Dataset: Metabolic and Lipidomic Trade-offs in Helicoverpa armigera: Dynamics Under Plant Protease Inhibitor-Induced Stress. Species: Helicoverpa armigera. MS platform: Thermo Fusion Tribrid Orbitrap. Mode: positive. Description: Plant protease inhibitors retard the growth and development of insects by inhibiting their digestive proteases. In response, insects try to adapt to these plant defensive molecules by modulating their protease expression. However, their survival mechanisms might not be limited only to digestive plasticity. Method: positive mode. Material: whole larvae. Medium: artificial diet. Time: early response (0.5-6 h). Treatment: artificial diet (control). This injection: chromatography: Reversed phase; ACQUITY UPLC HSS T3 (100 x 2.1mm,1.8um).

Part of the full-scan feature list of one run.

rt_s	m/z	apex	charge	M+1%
506	498.901	8.5e4	-	-
506	619.455	6.6e4	-	-
506	586.468	6.4e4	-	-
506	652.514	6.4e4	-	-
506	680.546	6.3e4	-	-
506	640.536	5.6e4	-	-
508	608.489	6.9e5	1	33
508	637.442	6.9e5	1	37
508	613.444	6.5e5	1	37
508	727.524	6.5e5	1	48
508	818.531	3.9e5	1	46
508	974.729	3.5e5	1	68
508	312.326	3.1e5	1	17
508	631.494	3.0e5	1	35
508	701.508	2.9e5	1	50
508	1098.834	2.9e5	1	66
508	992.740	2.6e5	1	71
508	595.494	2.5e5	1	37
508	749.505	2.5e5	1	51
508	557.457	2.4e5	1	33
508	645.471	2.3e5	-	-
508	637.515	1.7e5	-	-
508	737.518	1.6e5	-	-
508	663.481	1.5e5	1	40
508	631.434	1.5e5	-	-
508	761.518	1.4e5	-	-
508	485.441	1.3e5	-	-
508	621.471	1.3e5	-	-
508	311.185	1.2e5	-	-
508	638.535	1.1e5	-	-
508	789.548	1.0e5	-	-
508	577.445	9.7e4	-	-
508	723.490	9.1e4	-	-
508	986.693	8.1e4	1	63
508	614.499	7.2e4	-	-
508	533.842	7.1e4	-	-
508	656.510	7.0e4	-	-
508	834.612	6.9e4	-	-
508	784.549	6.7e4	-	-
508	624.847	6.1e4	-	-
